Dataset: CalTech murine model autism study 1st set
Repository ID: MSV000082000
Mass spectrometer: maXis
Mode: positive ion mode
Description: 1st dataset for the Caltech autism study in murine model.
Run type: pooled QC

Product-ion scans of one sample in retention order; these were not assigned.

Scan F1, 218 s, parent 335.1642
mass:
131.0438, 148.9742, 159.0126, 174.9642, 179.0152, 238.0052, 248.0017, 252.0481, 256.0002, 293.8816, 295.0686, 308.8858, 309.8615, 310.8753, 310.9000, 333.0927, 333.3433, 335.1615
rel_int:
91, 67, 77, 84, 98, 105, 91, 98, 102, 88, 74, 70, 98, 60, 105, 77, 77, 1000

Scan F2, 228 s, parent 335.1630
mass:
109.9915, 115.0472, 147.0761, 207.0099, 213.1299, 236.8808, 258.9319, 263.8837, 268.8506, 274.8871, 286.8935, 291.8661, 303.8649, 305.8699, 312.9124, 317.2110, 333.2007, 335.1640
rel_int:
70, 96, 99, 99, 66, 59, 96, 103, 70, 110, 77, 88, 81, 62, 96, 85, 66, 1000

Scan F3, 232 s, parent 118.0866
mass:
76.9327, 85.9460, 86.9471, 92.9487, 115.0552, 118.0877
rel_int:
45, 66, 38, 38, 73, 1000

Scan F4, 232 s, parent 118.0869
mass:
76.9345, 85.9448, 94.9330, 108.0160, 112.9674, 115.0529, 118.0887
rel_int:
173, 77, 96, 110, 70, 165, 1000

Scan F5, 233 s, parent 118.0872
mass:
75.9281, 98.9813, 115.0442, 118.0871
rel_int:
62, 76, 71, 1000

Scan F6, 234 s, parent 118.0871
mass:
76.9358, 85.9457, 98.9371, 115.0507, 118.0870
rel_int:
48, 39, 70, 56, 1000

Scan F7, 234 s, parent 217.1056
mass:
112.0292, 116.9957, 131.9770, 132.9630, 133.9346, 134.0347, 134.9628, 151.9400, 156.1002, 156.8923, 170.9601, 172.1017, 174.9537, 176.9538, 177.0099, 206.0121, 210.9290, 217.1026
rel_int:
79, 85, 73, 52, 101, 91, 79, 149, 125, 128, 101, 67, 82, 85, 52, 61, 128, 1000

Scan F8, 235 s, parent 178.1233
mass:
91.0527, 135.9304, 140.9982, 142.9955, 149.0104, 153.9954, 159.0075, 159.1171, 160.9787, 162.0978, 165.9900, 169.9944, 173.9385, 174.9880, 178.1261
rel_int:
141, 88, 56, 69, 85, 101, 72, 49, 98, 65, 69, 75, 72, 111, 1000

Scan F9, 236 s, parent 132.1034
mass:
86.0975, 87.0995, 90.9072, 97.0065, 103.0519, 109.0176, 110.9602, 113.9671, 115.9667, 119.0213, 120.0283, 132.1047
rel_int:
1000, 96, 83, 142, 106, 60, 106, 115, 101, 151, 229, 849

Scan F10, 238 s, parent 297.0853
mass:
126.9692, 186.0239, 186.9230, 203.9204, 225.0445, 227.0209, 228.9978, 233.8955, 248.9850, 249.9879, 250.9059, 250.9932, 265.0200, 267.0005, 268.9250, 275.8939, 281.0528, 295.1195
rel_int:
397, 500, 338, 441, 338, 353, 353, 632, 382, 323, 676, 353, 309, 1000, 338, 338, 427, 323

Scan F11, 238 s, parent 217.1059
mass:
98.9758, 111.9791, 130.9825, 132.8699, 133.0358, 133.9339, 145.0618, 151.9362, 153.9373, 167.0835, 174.1723, 191.9968, 192.9684, 196.0221, 198.8959, 210.9192, 210.9838, 217.1044
rel_int:
82, 56, 74, 45, 56, 109, 61, 119, 53, 56, 74, 77, 80, 85, 64, 77, 72, 1000

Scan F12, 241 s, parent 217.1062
mass:
135.9289, 142.9523, 152.9736, 153.9403, 174.9555, 182.9956, 192.9662, 192.9822, 193.0035, 193.0601, 193.9714, 217.1048
rel_int:
68, 63, 77, 124, 47, 50, 50, 43, 47, 79, 41, 1000

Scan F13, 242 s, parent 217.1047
mass:
92.8996, 95.0691, 129.0651, 135.9260, 149.0360, 155.9805, 156.9748, 157.0151, 172.1324, 175.9874, 176.9535, 198.1948, 203.0105, 210.9283, 217.1063
rel_int:
67, 65, 75, 30, 50, 152, 85, 102, 75, 60, 75, 37, 57, 50, 1000

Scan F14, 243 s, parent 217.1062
mass:
133.9666, 135.9321, 151.9405, 158.0818, 174.9592, 174.9791, 183.1565, 185.1041, 188.9977, 192.9663, 193.9082, 193.9855, 200.8812, 210.9241, 217.1073
rel_int:
58, 40, 153, 74, 43, 81, 36, 121, 43, 61, 31, 74, 43, 34, 1000

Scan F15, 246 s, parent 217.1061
mass:
91.0544, 128.9828, 132.9596, 133.9302, 133.9743, 153.9480, 174.9585, 176.9488, 194.0396, 194.9643, 197.9098, 199.0024, 217.1046
rel_int:
66, 79, 60, 182, 85, 82, 94, 79, 38, 63, 63, 129, 1000

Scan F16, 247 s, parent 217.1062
mass:
125.0248, 126.9723, 133.9307, 137.0556, 144.0291, 153.9459, 176.9568, 177.9522, 185.0865, 192.9835, 193.0117, 194.9577, 217.1051
rel_int:
75, 50, 78, 71, 114, 71, 78, 43, 110, 89, 71, 89, 1000

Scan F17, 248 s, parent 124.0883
mass:
116.9714, 124.0882
rel_int:
449, 1000

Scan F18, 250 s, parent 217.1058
mass:
81.0686, 131.9764, 132.9734, 133.9311, 143.9443, 144.9736, 151.9383, 157.0105, 165.9974, 171.0078, 174.8996, 174.9526, 183.1054, 199.0288, 202.8819, 217.1075
rel_int:
72, 56, 106, 56, 61, 48, 127, 42, 72, 77, 53, 32, 66, 72, 85, 1000

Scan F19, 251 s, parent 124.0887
mass:
123.0560, 123.0954, 124.0393, 124.0881
rel_int:
1000, 66, 216, 201

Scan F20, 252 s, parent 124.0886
mass:
102.9575, 102.9965, 116.9688, 124.0900
rel_int:
282, 272, 165, 1000

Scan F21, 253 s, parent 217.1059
mass:
97.0278, 101.0226, 149.0183, 155.9724, 161.0383, 168.9652, 170.9907, 174.9582, 175.9157, 176.9541, 185.1030, 194.0240, 217.1074
rel_int:
68, 30, 78, 44, 38, 46, 66, 101, 44, 34, 52, 52, 1000

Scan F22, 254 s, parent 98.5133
mass:
78.0012, 83.0858, 87.0035, 88.0052, 88.0256, 95.0126, 96.0148, 97.0105
rel_int:
307, 333, 1000, 333, 347, 347, 467, 427

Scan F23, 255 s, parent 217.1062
mass:
112.9558, 124.0715, 135.9273, 151.9445, 169.9511, 171.9886, 174.9592, 175.8824, 175.9659, 176.0261, 177.0063, 192.9101, 193.9819, 193.9996, 197.9331, 217.1064
rel_int:
109, 102, 58, 130, 102, 99, 89, 68, 58, 96, 72, 89, 85, 102, 96, 1000

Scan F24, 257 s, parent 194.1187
mass:
99.9879, 105.0296, 107.0730, 122.0315, 122.0521, 134.9858, 146.0726, 147.1192, 152.0800, 152.9661, 161.0006, 166.0851, 172.0156, 187.9568, 188.9653, 194.1202
rel_int:
171, 90, 147, 152, 137, 100, 52, 95, 109, 137, 109, 104, 171, 152, 76, 1000

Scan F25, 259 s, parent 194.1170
mass:
89.0632, 93.9588, 135.0481, 152.9382, 153.9842, 169.9855, 175.1144, 190.9923, 194.1196
rel_int:
103, 86, 226, 107, 78, 140, 115, 95, 1000

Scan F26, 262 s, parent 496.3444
mass:
104.1079, 124.9998, 149.0139, 184.0759, 185.0748, 240.0973, 259.1581, 263.8355, 265.8958, 302.8141, 313.2720, 314.8159, 317.0287, 406.8598, 419.0135, 422.8786, 478.3177, 496.3414
rel_int:
203, 67, 36, 642, 45, 37, 48, 47, 36, 43, 56, 39, 59, 49, 40, 56, 73, 1000

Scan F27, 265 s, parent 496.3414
mass:
86.1006, 104.1123, 125.0021, 135.1175, 184.0747, 184.9427, 188.9488, 196.0024, 309.9321, 313.2768, 327.1461, 371.3811, 389.4415, 407.7962, 454.8030, 471.1757, 494.3721, 496.3431
rel_int:
58, 192, 127, 53, 534, 51, 64, 49, 85, 67, 51, 64, 65, 69, 53, 76, 60, 1000

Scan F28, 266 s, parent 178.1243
mass:
98.9960, 114.9736, 117.0682, 118.9615, 119.0503, 136.0785, 137.9217, 137.9612, 140.9956, 153.9347, 154.9649, 159.0818, 178.1247
rel_int:
60, 65, 67, 50, 386, 50, 48, 41, 55, 98, 43, 60, 1000

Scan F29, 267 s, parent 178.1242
mass:
91.0532, 116.9852, 119.0487, 128.9610, 135.9277, 137.0989, 147.0858, 149.0166, 178.1233
rel_int:
104, 101, 260, 146, 75, 97, 75, 104, 1000

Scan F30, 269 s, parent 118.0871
mass:
91.0574, 115.0511, 118.0856
rel_int:
122, 117, 1000
